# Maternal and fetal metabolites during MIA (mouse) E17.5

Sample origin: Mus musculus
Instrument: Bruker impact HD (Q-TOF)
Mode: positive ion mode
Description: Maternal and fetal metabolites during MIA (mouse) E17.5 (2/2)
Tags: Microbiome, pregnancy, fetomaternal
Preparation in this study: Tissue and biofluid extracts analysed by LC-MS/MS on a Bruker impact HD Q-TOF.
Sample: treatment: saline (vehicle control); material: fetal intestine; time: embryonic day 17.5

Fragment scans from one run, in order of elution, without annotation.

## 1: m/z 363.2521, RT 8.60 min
idx;M/Z;I (%)
1;363.254;100
2;314.065;11
3;221.122;11
4;243.018;11
5;315.850;9
6;341.093;9
7;319.107;8
8;331.218;8
9;176.166;7
10;249.113;7
11;159.011;7
12;189.009;7
13;201.162;7
14;321.122;7
15;190.005;6
16;343.255;6
17;348.900;6
18;341.225;6
19;291.044;5
20;357.996;5
21;361.684;5
22;257.115;4

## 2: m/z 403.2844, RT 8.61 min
idx;M/Z;I (%)
1;403.289;100
2;293.222;44
3;109.100;28
4;184.077;27
5;149.132;25
6;163.146;23
7;133.101;22
8;312.233;22
9;371.251;22
10;269.223;22
11;311.230;20
12;199.148;19
13;183.116;18
14;372.018;17
15;372.243;17
16;382.251;16
17;129.069;16
18;189.132;16
19;215.177;15
20;354.214;15
21;390.270;15
22;401.278;15

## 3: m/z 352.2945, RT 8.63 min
idx;M/Z;I (%)
1;184.072;100
2;264.268;68
3;265.279;37
4;124.999;25
5;256.261;18
6;185.078;17
7;343.791;17
8;343.292;14
9;344.317;13
10;317.093;9
11;233.970;8
12;127.090;7
13;167.163;7
14;266.289;7
15;208.053;7
16;343.708;7
17;291.191;7
18;310.902;6
19;85.084;6
20;85.100;6
21;210.872;6
22;82.066;5

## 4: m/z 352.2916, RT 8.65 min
idx;M/Z;I (%)
1;184.074;100
2;264.271;50
3;265.272;21
4;343.287;14
5;125.000;11
6;288.966;9
7;329.195;5
8;331.311;5
9;343.793;5
10;283.106;5
11;204.003;5
12;234.106;4
13;124.979;4
14;158.908;4
15;248.994;4
16;94.069;4
17;99.065;4
18;75.027;4
19;133.099;4
20;295.032;4
21;340.688;3
22;332.964;3

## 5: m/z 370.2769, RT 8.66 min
idx;M/Z;I (%)
1;370.275;100
2;266.293;15
3;220.049;13
4;366.008;13
5;288.873;12
6;162.946;11
7;198.970;11
8;244.137;11
9;239.963;9
10;278.934;9
11;100.019;9
12;168.975;9
13;298.898;9
14;270.153;9
15;329.127;9
16;81.069;8
17;354.260;8
18;347.057;8
19;275.967;7
20;311.233;7
21;161.136;7
22;317.197;7

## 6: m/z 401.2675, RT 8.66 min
idx;M/Z;I (%)
1;401.265;100
2;399.310;57
3;390.260;23
4;389.258;21
5;184.078;19
6;311.241;14
7;379.255;13
8;294.150;10
9;387.759;9
10;388.257;9
11;331.221;8
12;185.079;8
13;389.775;8
14;380.263;7
15;145.109;7
16;109.109;7
17;225.066;6
18;371.274;6
19;157.020;6
20;388.755;6
21;399.746;6
22;105.069;6

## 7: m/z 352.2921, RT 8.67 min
idx;M/Z;I (%)
1;184.073;100
2;264.270;78
3;343.284;18
4;344.281;12
5;125.002;9
6;185.079;7
7;333.228;5
8;95.055;5
9;265.274;5
10;139.110;4
11;146.989;4
12;93.076;4
13;101.061;4
14;311.139;4
15;314.274;4
16;343.787;4
17;184.041;4
18;253.145;4
19;257.247;4
20;266.272;4
21;79.018;4
22;224.168;4

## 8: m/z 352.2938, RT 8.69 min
idx;M/Z;I (%)
1;184.075;100
2;264.272;73
3;265.274;12
4;343.282;9
5;125.000;9
6;264.236;9
7;95.082;8
8;210.225;6
9;267.147;6
10;307.224;6
11;109.100;6
12;129.068;6
13;226.071;6
14;343.786;6
15;243.907;6
16;264.081;5
17;230.818;5
18;263.239;5
19;179.181;5
20;217.192;5
21;224.167;5
22;183.798;5

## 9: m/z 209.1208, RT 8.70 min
idx;M/Z;I (%)
1;209.121;100
2;181.106;35
3;167.025;30
4;143.996;29
5;149.012;20
6;125.986;18
7;119.087;11
8;133.094;11
9;173.127;11
10;105.060;10
11;130.999;10
12;175.093;10
13;93.068;9
14;172.101;8
15;189.024;8
16;93.056;8
17;153.021;8
18;203.187;7
19;125.093;7
20;79.052;7
21;147.115;6
22;181.797;6

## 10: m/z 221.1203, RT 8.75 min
idx;M/Z;I (%)
1;221.120;100
2;149.012;17
3;167.025;12
4;130.081;8
5;107.084;8
6;93.069;7
7;184.104;7
8;105.070;6
9;126.905;6
10;206.130;5
11;168.052;5
12;211.118;4
13;181.088;4
14;210.139;4
15;112.991;4
16;118.999;4
17;155.932;4
18;157.012;4
19;178.948;4
20;109.103;4
21;149.080;4
22;205.118;4

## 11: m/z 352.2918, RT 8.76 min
idx;M/Z;I (%)
1;184.074;100
2;264.270;83
3;265.273;15
4;343.289;15
5;343.788;9
6;86.095;9
7;185.077;9
8;124.999;5
9;109.100;5
10;101.041;5
11;303.073;5
12;151.096;5
13;322.264;5
14;163.014;5
15;320.115;5
16;158.996;4
17;109.065;4
18;309.200;4
19;285.109;4
20;343.207;4
21;218.127;4
22;343.232;4

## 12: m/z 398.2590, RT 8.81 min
idx;M/Z;I (%)
1;398.260;100
2;209.119;20
3;343.196;15
4;361.205;13
5;149.013;11
6;181.109;7
7;379.285;6
8;131.002;6
9;287.234;5
10;344.193;5
11;145.104;4
12;91.054;4
13;175.149;4
14;203.181;4
15;167.024;4
16;105.071;3
17;270.233;3
18;218.125;3
19;121.101;3
20;288.241;3
21;269.227;3
22;199.149;2

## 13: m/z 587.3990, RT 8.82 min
idx;M/Z;I (%)
1;398.259;100
2;398.762;42
3;209.121;32
4;343.196;19
5;218.126;9
6;587.399;8
7;361.206;7
8;399.260;6
9;344.200;6
10;399.773;4
11;361.278;3
12;149.012;3
13;343.153;2
14;95.086;2
15;167.024;2
16;181.107;2
17;345.191;2
18;269.226;2
19;408.747;2
20;199.152;2
21;408.257;2

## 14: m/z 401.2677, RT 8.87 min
idx;M/Z;I (%)
1;401.269;100
2;399.309;52
3;184.072;39
4;389.256;30
5;380.256;17
6;185.074;12
7;390.272;12
8;353.184;11
9;399.173;10
10;331.170;9
11;183.011;8
12;183.035;8
13;341.168;8
14;399.231;8
15;188.922;7
16;142.983;7
17;357.237;7
18;371.248;7
19;175.116;7
20;83.084;7
21;356.146;7
22;388.758;7

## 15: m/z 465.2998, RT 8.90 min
idx;M/Z;I (%)
1;339.292;100
2;183.043;64
3;447.287;40
4;340.296;27
5;83.088;13
6;201.052;11
7;155.011;11
8;449.221;9
9;448.288;8
10;149.136;7
11;314.166;6
12;127.017;5
13;344.213;5
14;346.221;5
15;410.157;5
16;265.252;5
17;460.866;5
18;414.218;5
19;422.223;5
20;447.360;5
21;157.015;4
22;303.264;4

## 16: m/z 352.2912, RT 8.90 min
idx;M/Z;I (%)
1;184.076;100
2;264.272;94
3;125.001;11
4;184.051;11
5;140.900;7
6;265.267;7
7;343.279;6
8;81.068;5
9;166.109;5
10;185.072;5
11;303.190;5
12;86.098;5
13;256.262;4
14;350.264;4
15;203.931;4
16;333.221;4
17;217.134;4
18;83.069;3
19;123.121;3
20;147.079;3
21;151.112;3
22;343.812;3

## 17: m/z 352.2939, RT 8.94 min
idx;M/Z;I (%)
1;184.074;100
2;264.270;65
3;343.285;16
4;265.273;12
5;124.999;6
6;343.790;6
7;267.163;6
8;335.185;6
9;331.174;5
10;331.293;4
11;86.095;4
12;123.119;4
13;303.194;4
14;315.257;4
15;142.896;4
16;255.254;3
17;337.240;3
18;350.298;3
19;252.930;3
20;239.254;3
21;335.296;3
22;95.074;2

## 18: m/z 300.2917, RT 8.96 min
idx;M/Z;I (%)
1;272.294;100
2;298.341;22
3;223.055;16
4;254.281;14
5;193.125;13
6;284.266;13
7;82.076;12
8;181.115;11
9;257.120;11
10;215.887;10
11;273.291;10
12;282.280;10
13;140.985;10
14;184.892;10
15;212.922;10
16;204.936;9
17;251.901;9
18;154.903;9
19;161.127;9
20;253.196;9
21;275.984;9
22;231.101;8

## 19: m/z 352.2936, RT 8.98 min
idx;M/Z;I (%)
1;184.075;100
2;264.269;78
3;343.793;17
4;343.289;14
5;303.188;8
6;265.275;8
7;343.994;7
8;256.261;6
9;212.941;6
10;332.676;6
11;344.294;5
12;137.139;5
13;185.073;5
14;277.057;5
15;86.095;4
16;331.304;4
17;125.000;4
18;101.026;4
19;149.134;4
20;224.165;4
21;345.303;4
22;283.270;4

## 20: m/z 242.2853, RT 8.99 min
idx;M/Z;I (%)
1;242.289;100
2;222.126;25
3;135.955;20
4;223.166;12
5;201.964;10
6;228.934;9

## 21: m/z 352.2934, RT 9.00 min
idx;M/Z;I (%)
1;184.075;100
2;264.269;73
3;343.284;40
4;125.000;14
5;265.273;13
6;296.204;9
7;303.180;9
8;312.304;8
9;246.792;7
10;184.948;7
11;333.242;6
12;343.785;6
13;95.083;5
14;185.077;5
15;266.274;5
16;344.800;5
17;86.096;5
18;157.167;5
19;93.033;5
20;183.864;5
21;303.871;5
22;335.211;5

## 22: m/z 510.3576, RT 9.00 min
idx;M/Z;I (%)
1;510.355;100
2;369.335;69
3;371.264;31
4;380.271;21
5;370.344;18
6;371.767;17
7;492.346;15
8;380.764;8
9;248.147;8
10;118.922;8
11;180.958;6
12;198.967;6
13;338.344;6
14;253.147;5
15;492.263;5
16;417.101;5
17;216.978;5
18;460.033;5
19;184.071;5
20;216.058;4
21;362.261;4
22;364.409;4

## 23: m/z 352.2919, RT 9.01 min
idx;M/Z;I (%)
1;184.074;100
2;264.269;78
3;343.288;21
4;185.077;14
5;265.272;11
6;256.260;9
7;125.000;8
8;263.237;6
9;301.743;5
10;343.784;5
11;86.094;5
12;232.899;5
13;235.081;4
14;133.100;4
15;83.088;4
16;153.024;4
17;173.042;4
18;337.289;4
19;257.275;3
20;296.704;3
21;340.961;3
22;174.991;3

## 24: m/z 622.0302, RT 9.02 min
idx;M/Z;I (%)
1;622.029;100
2;455.985;12
3;287.945;6
4;327.967;5
5;365.274;5
6;620.370;5
7;269.946;5
8;477.983;4
9;290.934;4
10;574.360;4
11;540.018;4
12;619.380;4
13;245.943;4
14;568.879;4
15;537.335;4
16;250.895;3
17;558.012;3
18;558.044;3
19;353.263;3
20;619.345;3
21;184.070;3
22;299.150;3

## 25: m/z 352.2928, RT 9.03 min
idx;M/Z;I (%)
1;184.073;100
2;264.269;49
3;265.270;20
4;343.289;16
5;256.260;15
6;185.076;11
7;124.998;9
8;343.790;8
9;344.292;8
10;343.251;5
11;140.896;5
12;86.095;5
13;163.113;5
14;252.064;5
15;87.104;4
16;302.676;4
17;151.094;4
18;206.972;4
19;332.259;4
20;322.770;4
21;135.124;4
22;186.186;4

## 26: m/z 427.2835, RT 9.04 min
idx;M/Z;I (%)
1;427.281;100
2;389.253;12
3;184.071;11
4;305.697;10
5;412.958;9
6;313.170;9
7;388.251;9
8;418.772;9
9;390.231;8
10;425.201;8
11;124.997;7
12;181.052;7
13;137.003;7
14;172.954;7
15;91.043;6
16;213.977;6
17;325.204;6
18;366.367;6
19;380.948;6
20;96.091;6
21;173.973;6
22;326.201;6

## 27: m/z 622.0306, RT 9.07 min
idx;M/Z;I (%)
1;622.029;100
2;619.361;12
3;540.022;10
4;476.003;9
5;287.946;9
6;455.990;8
7;338.120;7
8;477.993;7
9;558.010;7
10;291.946;7
11;413.973;7
12;247.933;6
13;149.129;6
14;566.536;6
15;619.439;6
16;371.268;6
17;371.767;5
18;250.907;5
19;328.858;5
20;620.388;5
21;135.118;5
22;536.167;5

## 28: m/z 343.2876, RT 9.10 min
idx;M/Z;I (%)
1;184.077;100
2;264.276;50
3;86.097;29
4;265.272;26
5;266.950;24
6;341.220;21
7;316.016;17
8;311.068;16
9;183.171;14
10;95.083;13
11;251.230;12
12;193.194;12
13;196.101;12
14;325.273;12
15;341.151;12
16;238.144;11
17;239.230;11
18;280.902;11
19;334.019;11
20;106.047;10
21;195.079;10
22;229.852;9

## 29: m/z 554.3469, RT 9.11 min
idx;M/Z;I (%)
1;369.335;100
2;554.344;54
3;370.339;22
4;382.338;22
5;449.298;17
6;536.344;15
7;552.399;15
8;106.047;13
9;155.010;11
10;527.976;10
11;371.340;10
12;260.046;9
13;516.703;9
14;537.515;9
15;537.995;9
16;488.812;8
17;208.223;8
18;387.263;7
19;402.174;7
20;368.253;7
21;529.653;7
22;531.503;7

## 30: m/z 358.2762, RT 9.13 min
idx;M/Z;I (%)
1;358.276;100
2;254.284;19
3;101.044;16
4;87.024;16
5;292.358;14
6;306.952;14
7;246.225;13
8;356.269;13
9;239.043;12
10;255.294;12
11;342.245;12
12;120.013;12
13;318.951;12
14;76.023;11
15;294.871;11
16;339.321;10
17;356.676;10
18;109.095;9
19;313.267;9
20;315.928;9
21;312.270;7
22;352.829;6

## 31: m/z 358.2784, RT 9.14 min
idx;M/Z;I (%)
1;358.277;100
2;254.286;28
3;338.355;20
4;317.229;16
5;226.944;14
6;176.932;12
7;83.089;11
8;259.263;11
9;266.237;11
10;341.253;11
11;229.115;10
12;340.898;10
13;356.265;10
14;326.903;10
15;149.132;9
16;325.122;9
17;328.827;8
18;123.109;8
19;312.897;8
20;313.286;8
21;247.071;7
22;314.274;7

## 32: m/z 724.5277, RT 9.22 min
idx;M/Z;I (%)
1;724.526;100
2;721.500;74
3;184.074;66
4;361.274;57
5;364.260;55
6;722.512;46
7;542.496;46
8;362.275;45
9;721.578;45
10;667.491;44
11;292.114;42
12;666.484;39
13;86.097;38
14;189.162;29
15;722.570;26
16;274.091;25
17;485.263;20
18;105.049;20
19;97.065;17
20;562.432;17
21;348.043;16
22;360.906;16

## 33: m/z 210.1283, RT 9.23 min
idx;M/Z;I (%)
1;210.127;100
2;167.017;24
3;149.013;22
4;131.001;18
5;149.134;17
6;183.109;16
7;165.103;15
8;81.062;14
9;205.123;13
10;123.120;11
11;121.093;9
12;151.092;9
13;168.027;9
14;116.973;9
15;105.065;9
16;166.964;9
17;175.023;9
18;207.058;9
19;107.076;8
20;187.152;8
21;111.078;8
22;189.049;7

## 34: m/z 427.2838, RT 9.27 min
idx;M/Z;I (%)
1;427.279;100
2;339.256;5
3;425.355;5
4;389.257;4
5;425.306;4
6;83.087;3
7;182.082;3
8;403.749;3
9;293.992;3
10;300.155;3
11;375.205;3
12;226.953;3
13;409.213;3
14;132.997;3
15;189.893;3
16;267.083;3
17;350.228;3
18;311.190;3
19;97.969;2
20;170.104;2
21;341.133;2
22;369.219;2

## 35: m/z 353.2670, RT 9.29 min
idx;M/Z;I (%)
1;353.267;100
2;184.075;42
3;264.268;37
4;351.230;26
5;343.792;13
6;343.289;11
7;85.103;6
8;257.268;5
9;239.237;5
10;265.272;5
11;240.247;5
12;97.106;4
13;310.306;4
14;125.002;4
15;351.270;3
16;331.214;3
17;222.227;3
18;82.064;3
19;95.083;3
20;209.031;3
21;338.352;3
22;79.053;3

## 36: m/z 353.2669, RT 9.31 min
idx;M/Z;I (%)
1;353.268;100
2;351.231;52
3;264.270;28
4;184.073;26
5;185.078;9
6;125.000;7
7;265.269;7
8;343.296;5
9;343.791;4
10;117.075;4
11;306.912;2
12;308.697;2
13;157.106;2
14;256.263;2
15;333.212;2
16;351.730;2
17;321.313;2
18;350.729;2
19;184.039;2
20;293.364;2
21;153.124;2
22;117.996;1

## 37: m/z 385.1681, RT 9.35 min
idx;M/Z;I (%)
1;383.164;100
2;385.166;57
3;189.004;50
4;275.056;44
5;213.020;43
6;186.990;42
7;203.031;40
8;183.007;38
9;183.034;35
10;131.001;35
11;211.025;31
12;243.046;30
13;277.069;29
14;179.001;29
15;174.990;28
16;205.052;28
17;191.000;27
18;237.017;26
19;190.015;25
20;259.060;25
21;193.046;25
22;223.025;25

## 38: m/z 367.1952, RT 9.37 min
idx;M/Z;I (%)
1;367.195;100
2;365.132;5
3;91.054;3
4;193.082;3
5;267.090;3
6;260.150;3
7;362.269;3
8;195.143;3
9;135.083;3
10;320.109;2
11;148.003;2
12;331.164;2
13;346.911;2
14;174.140;2
15;245.063;2
16;133.099;2
17;147.118;2
18;155.036;2
19;205.056;2
20;215.030;2
21;241.079;2
22;283.198;2

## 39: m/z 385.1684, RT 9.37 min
idx;M/Z;I (%)
1;383.168;100
2;140.984;77
3;189.005;64
4;385.172;47
5;146.031;40
6;215.026;36
7;166.997;34
8;174.992;32
9;209.010;32
10;155.003;31
11;237.038;31
12;183.032;29
13;205.007;28
14;203.037;28
15;251.042;28
16;275.056;27
17;249.040;27
18;186.991;26
19;233.091;26
20;238.038;25
21;169.020;24
22;225.029;24

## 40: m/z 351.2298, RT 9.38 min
idx;M/Z;I (%)
1;351.232;100
2;264.271;58
3;184.075;48
4;343.288;44
5;125.000;13
6;93.068;8
7;265.270;6
8;224.133;6
9;247.237;6
10;185.076;5
11;349.156;5
12;171.123;5
13;267.944;5
14;343.783;5
15;187.030;5
16;77.004;4
17;86.098;4
18;333.124;4
19;256.267;4
20;184.027;4
21;241.200;4
22;308.238;4

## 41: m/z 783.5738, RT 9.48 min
idx;M/Z;I (%)
1;403.282;100
2;184.074;75
3;404.285;21
4;780.550;6
5;405.292;4
6;185.080;4
7;125.001;3
8;343.195;3
9;361.207;2

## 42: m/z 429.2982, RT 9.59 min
idx;M/Z;I (%)
1;429.299;100
2;427.303;22
3;242.956;4
4;325.128;4
5;131.091;3
6;210.995;3
7;401.775;3
8;294.104;3
9;205.102;3
10;237.182;3
11;299.028;3
12;396.233;3
13;302.130;2
14;381.083;2
15;427.242;2
16;337.206;2
17;352.654;2
18;391.902;2
19;339.220;2
20;381.764;2
21;142.979;2
22;217.155;2

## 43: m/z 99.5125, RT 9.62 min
idx;M/Z;I (%)
1;97.012;100
2;88.006;44
3;89.001;31
4;97.027;31
5;98.009;27
6;87.004;23
7;96.005;22
8;84.994;19

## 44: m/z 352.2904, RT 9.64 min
idx;M/Z;I (%)
1;184.075;100
2;264.268;65
3;343.289;29
4;95.083;11
5;265.275;10
6;264.238;9
7;343.786;8
8;350.189;7
9;109.102;6
10;185.074;6
11;316.763;5
12;322.767;5
13;125.000;5
14;139.083;5
15;171.033;4
16;91.946;4
17;255.215;4
18;352.287;4
19;344.792;4
20;95.014;4
21;111.061;4
22;166.073;4

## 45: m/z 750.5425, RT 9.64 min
idx;M/Z;I (%)
1;750.539;100
2;361.278;93
3;184.075;93
4;610.550;34
5;362.274;33
6;609.531;27
7;484.283;19
8;387.290;17
9;95.083;15
10;364.264;15
11;282.272;14
12;107.084;14
13;81.070;12
14;185.072;12
15;250.205;11
16;613.534;10
17;292.308;10
18;528.682;10
19;104.110;10
20;203.178;10
21;390.279;9
22;123.119;9

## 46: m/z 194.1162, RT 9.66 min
idx;M/Z;I (%)
1;194.119;100
2;135.044;59
3;152.934;9
4;74.937;7

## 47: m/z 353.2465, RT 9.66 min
idx;M/Z;I (%)
1;184.074;100
2;264.270;47
3;353.250;46
4;343.286;35
5;343.798;19
6;265.274;14
7;125.000;14
8;185.079;12
9;331.307;10
10;256.263;9
11;334.277;6
12;313.293;6
13;287.841;5
14;81.071;4
15;84.957;4
16;301.237;4
17;186.059;4
18;226.903;4
19;239.230;4
20;125.083;4
21;126.004;4
22;113.964;4

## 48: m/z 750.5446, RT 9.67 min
idx;M/Z;I (%)
1;750.542;100
2;184.072;46
3;361.274;38
4;609.521;34
5;362.282;19
6;387.288;13
7;145.104;12
8;390.273;11
9;203.189;10
10;270.237;9
11;610.530;9
12;175.151;8
13;338.019;8
14;747.624;8
15;171.112;8
16;180.054;8
17;613.506;8
18;465.265;7
19;748.534;7
20;345.027;6
21;614.540;6
22;249.949;6

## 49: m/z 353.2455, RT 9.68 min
idx;M/Z;I (%)
1;184.074;100
2;264.269;62
3;353.247;28
4;343.287;20
5;343.793;16
6;185.078;12
7;124.998;10
8;86.096;10
9;265.272;8
10;85.099;7
11;343.257;6
12;116.110;5
13;311.698;4
14;109.106;4
15;153.097;4
16;184.048;4
17;326.967;4
18;224.174;4
19;305.225;3
20;314.292;3
21;331.294;3
22;310.304;3

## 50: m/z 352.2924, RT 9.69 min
idx;M/Z;I (%)
1;184.074;100
2;264.271;57
3;343.284;23
4;125.000;11
5;265.278;10
6;350.301;10
7;343.794;8
8;331.302;7
9;344.294;7
10;313.295;5
11;145.105;4
12;208.060;4
13;223.002;4
14;299.285;4
15;83.086;3
16;84.957;3
17;236.931;3
18;259.185;3
19;290.142;3
20;222.220;3
21;349.223;3
22;85.102;3

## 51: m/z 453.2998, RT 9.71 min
idx;M/Z;I (%)
1;169.027;100
2;341.305;70
3;435.282;43
4;342.303;15
5;112.997;10
6;373.736;7
7;265.991;5
8;313.267;5
9;435.247;5
10;109.105;4
11;199.029;4
12;439.239;4
13;102.093;4
14;450.325;4
15;274.869;4
16;436.286;4
17;155.024;4
18;193.195;4
19;265.129;4
20;187.024;4
21;389.250;4
22;433.789;4

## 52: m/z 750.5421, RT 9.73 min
idx;M/Z;I (%)
1;361.279;100
2;750.541;97
3;184.073;77
4;609.531;56
5;387.290;51
6;390.275;39
7;362.270;19
8;119.083;18
9;747.488;18
10;149.132;17
11;485.285;16
12;175.148;16
13;266.281;15
14;392.286;14
15;123.080;13
16;80.058;13
17;339.288;12
18;129.070;12
19;197.985;12
20;390.997;11
21;610.501;11
22;506.389;11

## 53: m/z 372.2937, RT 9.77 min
idx;M/Z;I (%)
1;372.293;100
2;350.783;11
3;216.976;10
4;268.304;10
5;327.303;8
6;352.037;7
7;305.879;7
8;89.007;6
9;107.073;6
10;337.249;6
11;326.286;6
12;355.267;6
13;258.043;6
14;362.261;6
15;175.003;6
16;270.860;6
17;299.075;6
18;141.163;5
19;257.264;5
20;359.736;5
21;180.954;5
22;267.007;5

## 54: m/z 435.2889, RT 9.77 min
idx;M/Z;I (%)
1;169.027;100
2;113.000;43
3;435.294;25
4;257.920;14
5;341.244;13
6;143.148;13
7;116.985;13
8;304.107;13
9;337.208;11
10;433.320;11
11;170.032;10
12;270.243;9
13;297.872;9
14;338.200;9
15;321.213;9
16;229.043;8
17;272.300;8
18;394.313;8
19;419.194;8
20;432.807;8
21;159.066;7
22;316.809;7

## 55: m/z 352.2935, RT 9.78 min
idx;M/Z;I (%)
1;184.074;100
2;264.268;41
3;125.003;13
4;331.308;12
5;343.280;10
6;107.053;9
7;185.083;9
8;85.100;8
9;265.275;8
10;152.946;6
11;195.206;5
12;294.130;5
13;343.791;5
14;350.262;5
15;93.069;5
16;90.056;5
17;83.082;4
18;86.098;4
19;179.928;4
20;275.927;4
21;166.067;4
22;205.016;4

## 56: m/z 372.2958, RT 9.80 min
idx;M/Z;I (%)
1;372.292;100
2;218.892;8
3;252.145;7
4;355.287;7
5;151.940;7
6;95.097;6
7;315.359;6
8;326.283;6
9;350.270;6
10;347.825;6
11;268.298;6
12;303.800;6
13;319.249;6
14;80.944;5
15;184.074;5
16;191.982;5
17;339.219;5
18;83.077;5
19;104.108;5
20;132.868;5
21;320.808;5
22;352.348;4

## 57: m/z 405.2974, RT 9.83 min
idx;M/Z;I (%)
1;405.298;100
2;253.973;14
3;376.236;14
4;149.026;13
5;271.244;13
6;403.178;12
7;184.076;12
8;323.140;12
9;266.150;12
10;229.036;11
11;212.201;11
12;358.241;11
13;157.992;10
14;235.106;10
15;184.050;10
16;343.846;10
17;189.109;10
18;190.029;10
19;203.017;10
20;334.931;10
21;269.143;9
22;380.937;9

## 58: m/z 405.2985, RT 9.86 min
idx;M/Z;I (%)
1;405.299;100
2;345.208;11
3;197.054;10
4;184.084;9
5;384.279;6
6;188.025;6
7;195.064;6
8;372.246;6
9;316.963;6
10;221.083;5
11;266.279;5
12;372.177;5
13;150.140;5
14;288.096;5
15;269.144;5
16;357.180;5
17;237.990;4
18;343.839;4
19;369.220;4
20;179.076;4
21;348.920;4
22;226.018;4

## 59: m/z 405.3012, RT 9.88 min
idx;M/Z;I (%)
1;405.299;100
2;387.223;16
3;345.206;12
4;184.075;11
5;363.218;10
6;357.311;10
7;310.204;9
8;154.076;9
9;369.215;9
10;145.100;8
11;112.085;7
12;228.039;6
13;403.220;6
14;187.032;6
15;191.009;6
16;166.999;6
17;195.100;6
18;212.019;6
19;312.006;6
20;323.229;6
21;168.983;5
22;361.170;5

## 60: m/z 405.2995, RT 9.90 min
idx;M/Z;I (%)
1;405.305;100
2;363.219;18
3;174.991;13
4;345.208;13
5;216.099;13
6;369.223;13
7;340.032;12
8;221.117;11
9;346.207;10
10;392.271;10
11;194.044;10
12;239.098;10
13;260.819;10
14;296.155;10
15;191.004;10
16;255.073;10
17;331.215;10
18;271.120;9
19;275.156;9
20;203.007;8
21;224.967;8
22;309.176;8

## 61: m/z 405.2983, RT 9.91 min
idx;M/Z;I (%)
1;405.297;100
2;403.317;11
3;133.103;8
4;336.001;8
5;363.191;8
6;369.204;7
7;195.123;7
8;345.224;6
9;197.045;6
10;402.783;6
11;122.910;6
12;192.007;6
13;365.006;6
14;339.260;5
15;343.199;5
16;140.066;5
17;336.827;5
18;383.991;5
19;136.928;5
20;335.273;5
21;397.951;5
22;285.952;4

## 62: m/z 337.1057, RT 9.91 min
idx;M/Z;I (%)
1;337.105;100
2;245.066;16
3;214.881;13
4;241.200;13
5;331.220;13
6;179.174;11
7;282.819;11
8;133.099;10
9;234.939;10
10;161.136;10
11;335.260;10
12;123.117;9
13;319.035;9
14;335.220;9
15;212.918;8

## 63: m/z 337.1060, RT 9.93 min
idx;M/Z;I (%)
1;337.105;100
2;335.257;28
3;310.849;21
4;268.136;13
5;314.207;12
6;153.025;11
7;182.996;11
8;295.911;11
9;217.967;11
10;270.023;11
11;249.103;10
12;312.324;9
13;321.721;9
14;240.913;8
15;111.080;8
16;333.868;6
17;203.877;5
